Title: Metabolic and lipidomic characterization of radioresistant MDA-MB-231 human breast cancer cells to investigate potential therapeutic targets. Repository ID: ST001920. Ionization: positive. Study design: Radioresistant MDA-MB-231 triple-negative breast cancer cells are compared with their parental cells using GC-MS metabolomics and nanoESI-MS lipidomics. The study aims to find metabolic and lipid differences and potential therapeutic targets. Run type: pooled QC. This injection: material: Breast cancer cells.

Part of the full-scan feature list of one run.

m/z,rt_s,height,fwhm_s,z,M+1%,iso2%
772.9,39,1.9e4,4,-,-,-
677.2,39,1.7e4,1,-,-,-
811.6,39,1.7e4,2,-,-,-
746.5,39,3.4e4,3,-,-,-
896.5,39,2.6e4,11,-,-,-
814.8,39,2.6e4,12,-,-,-
590.8,39,2.3e4,11,-,-,-
776.2,39,2.2e4,11,-,-,-
535.1,39,1.8e4,3,1,53,-
720.5,39,3.5e4,1,-,-,-
832.5,39,2.5e4,12,-,-,-
768.7,39,2.0e4,3,-,-,-
718.7,39,2.0e4,4,-,-,-
574.9,39,1.8e4,2,-,-,-
607.9,39,1.8e4,3,-,-,-
842.9,39,1.7e4,3,-,-,-
808.6,39,2.6e4,6,-,-,-
622.9,39,2.3e4,8,-,-,-
795.9,39,1.8e4,2,-,-,-
735.4,39,1.8e4,4,-,-,-
827.9,39,1.8e4,6,-,-,-
777.4,39,1.8e4,2,-,-,-
841.8,39,1.8e4,3,-,-,-
762.5,40,3.6e4,8,-,-,-
610.4,40,3.5e4,13,-,-,-
830.8,40,1.9e4,11,-,-,-
824.4,40,1.9e4,1,-,-,-
575.8,40,1.8e4,3,-,-,-
600.9,40,1.8e4,3,-,-,-
944.8,40,1.7e4,1,-,-,-
687.6,40,1.7e4,7,-,-,-
799.3,40,2.2e4,7,-,-,-
1169.3,40,2.0e4,5,-,-,-
792.7,40,1.9e4,6,-,-,-
685.9,40,1.9e4,11,-,-,-
1033.0,40,1.8e4,5,-,-,-
504.7,40,1.8e4,2,-,-,-
744.5,40,1.8e4,5,-,-,-
532.3,40,3.7e4,5,-,-,-
734.5,40,3.2e4,2,-,-,-
564.2,40,2.6e4,13,-,-,-
533.1,40,2.5e4,5,-,-,-
747.5,40,2.0e4,5,-,-,-
648.7,40,1.8e4,3,-,-,-
592.6,40,3.4e4,4,-,-,-
1168.9,40,3.1e4,1,-,-,-
733.5,40,3.0e4,5,-,-,-
775.5,40,2.5e4,2,-,-,-
823.2,40,2.3e4,8,-,-,-
834.0,40,2.3e4,1,-,-,-
617.3,40,2.3e4,1,-,-,-
796.5,40,2.3e4,3,-,-,-
833.2,40,1.9e4,2,-,-,-
812.4,40,1.9e4,1,-,-,-
816.6,40,3.5e4,7,-,-,-
774.5,40,3.0e4,4,-,-,-
820.6,40,2.8e4,3,-,-,-
793.4,40,2.4e4,7,-,-,-
1055.4,40,2.2e4,3,-,-,-
597.1,40,2.0e4,3,-,-,-
721.2,40,2.5e4,2,-,-,-
794.5,40,2.2e4,3,-,-,-
844.1,40,1.9e4,2,-,-,-
606.5,40,1.8e4,1,-,-,-
628.1,40,1.8e4,6,-,-,-
608.9,40,3.5e4,15,-,-,-
1036.5,40,3.2e4,9,-,-,-
1129.9,40,1.9e4,1,-,-,-
580.8,40,1.8e4,6,-,-,-
768.4,40,3.5e4,1,1,64,-
823.0,40,2.6e4,18,-,-,-
614.9,40,2.3e4,6,-,-,-
744.5,40,1.9e4,2,-,-,-
1041.5,40,1.8e4,1,-,-,-
599.4,40,1.8e4,2,-,-,-
591.1,41,2.4e4,5,-,-,-
575.7,41,2.3e4,7,-,-,-
834.5,41,2.0e4,2,-,-,-
1054.2,41,1.9e4,1,-,-,-
985.5,41,3.1e4,6,-,-,-
791.4,41,2.6e4,5,-,-,-
703.4,41,2.4e4,8,-,-,-
1037.5,41,2.3e4,5,-,-,-
1041.8,41,2.0e4,6,-,-,-
606.7,41,2.0e4,13,-,-,-
1033.1,41,1.9e4,10,-,-,-
680.1,41,1.8e4,4,-,-,-
646.9,41,1.8e4,1,-,-,-
1014.6,41,2.9e4,2,-,-,-
613.2,41,2.5e4,4,-,-,-
799.7,41,2.3e4,4,-,-,-
748.6,41,1.8e4,4,-,-,-
609.3,41,3.2e4,7,-,-,-
579.2,41,2.9e4,2,-,-,-
772.6,41,2.4e4,12,-,-,-
616.3,41,2.0e4,6,-,-,-
593.4,41,2.0e4,1,-,-,-
1168.4,41,2.6e4,7,1,76,-
1035.7,41,2.3e4,12,-,-,-
826.5,41,2.1e4,9,1,78,-
670.9,41,1.9e4,10,-,-,-
633.0,41,1.8e4,11,1,64,-
749.6,41,1.7e4,1,-,-,-
732.0,41,2.9e4,1,-,-,-
643.3,41,2.1e4,2,1,60,-
791.2,41,1.9e4,10,-,-,-
784.5,41,3.7e4,2,-,-,-
626.9,41,2.9e4,9,-,-,-
832.1,41,2.3e4,5,-,-,-
813.2,41,2.1e4,17,-,-,-
564.8,41,2.1e4,5,-,-,-
1040.9,41,2.0e4,2,-,-,-
644.0,41,1.7e4,1,-,-,-
823.3,41,2.4e4,9,-,-,-
601.0,41,2.3e4,4,-,-,-
701.8,41,2.1e4,1,-,-,-
778.4,41,2.0e4,1,-,-,-
1033.2,41,1.9e4,11,-,-,-
1056.9,41,1.8e4,1,1,64,-
836.2,41,1.8e4,6,-,-,-
825.5,41,1.8e4,3,-,-,-
532.1,42,3.2e4,9,-,-,-
564.2,42,3.0e4,6,-,-,-
718.3,42,2.7e4,3,1,69,-
706.5,42,2.7e4,7,1,53,-
985.2,42,2.7e4,5,-,-,-
815.8,42,2.6e4,20,-,-,-
776.7,42,2.3e4,1,-,-,-
748.4,42,2.2e4,14,-,-,-
783.4,42,2.0e4,5,-,-,-
622.3,42,2.0e4,6,-,-,-
825.9,42,1.8e4,4,1,70,-
777.3,42,1.7e4,1,-,-,-
576.5,42,3.5e4,7,-,-,-
746.5,42,3.1e4,5,-,-,-
808.6,42,2.5e4,3,-,-,-
835.4,42,1.9e4,5,-,-,-
1033.7,42,1.7e4,6,-,-,-
596.8,42,2.0e4,6,-,-,-
484.8,42,1.9e4,4,-,-,-
795.6,42,1.7e4,2,-,-,-
562.9,42,3.7e4,2,-,-,-
721.3,42,3.1e4,6,-,-,-
1072.3,42,1.8e4,8,-,-,-
1042.1,42,1.8e4,6,1,81,-
623.4,42,1.8e4,5,-,-,-
1039.7,42,1.7e4,10,-,-,-
810.5,42,3.1e4,9,1,60,-
718.4,42,3.0e4,4,1,73,-
611.4,42,2.8e4,3,-,-,-
577.0,42,2.7e4,3,-,-,-
826.2,42,2.5e4,5,-,-,-
790.4,42,2.5e4,8,-,-,-
836.4,42,2.0e4,2,1,58,-
533.3,42,1.9e4,2,-,-,-
677.0,42,1.7e4,3,-,-,-
805.1,42,3.6e4,3,-,-,-
608.5,42,3.1e4,3,-,-,-
894.8,42,2.1e4,7,-,-,-
615.4,42,2.1e4,2,-,-,-
1168.4,42,2.0e4,1,1,93,-
641.2,42,1.9e4,6,-,-,-
722.3,42,1.8e4,2,-,-,-
610.8,42,3.2e4,2,-,-,-
616.7,42,2.2e4,9,-,-,-
676.0,42,2.1e4,3,-,-,-
607.9,42,2.0e4,8,-,-,-
585.0,42,1.7e4,4,-,-,-
1037.7,43,2.4e4,10,-,-,-
615.1,43,2.7e4,5,-,-,-
625.1,43,2.7e4,8,-,-,-
687.2,43,2.1e4,14,-,-,-
776.2,43,1.9e4,9,-,-,-
921.0,43,1.8e4,3,1,62,-
704.2,43,2.2e4,3,-,-,-
774.2,43,2.2e4,2,-,-,-
594.2,43,3.0e4,8,-,-,-
832.9,43,2.9e4,4,-,-,-
522.5,43,2.2e4,16,-,-,-
763.6,43,1.8e4,5,-,-,-
820.3,43,3.6e4,5,-,-,-
986.4,43,2.2e4,7,-,-,-
775.4,43,2.1e4,5,-,-,-
639.0,43,2.0e4,1,-,-,-
797.4,43,1.9e4,8,-,-,-
809.6,43,2.7e4,3,-,-,-
768.4,43,2.6e4,6,-,-,-
748.4,43,2.0e4,3,-,-,-
831.3,43,2.0e4,11,-,-,-
523.0,43,1.8e4,7,-,-,-
834.5,43,1.7e4,3,-,-,-
508.6,43,2.9e4,5,-,-,-
1037.1,43,2.6e4,5,-,-,-
686.2,43,2.1e4,7,-,-,-
811.8,43,2.0e4,2,-,-,-
835.0,43,1.9e4,3,-,-,-
684.1,44,2.4e4,7,-,-,-
748.7,44,2.3e4,3,-,-,-
824.5,44,2.1e4,4,-,-,-
812.6,44,1.9e4,4,-,-,-
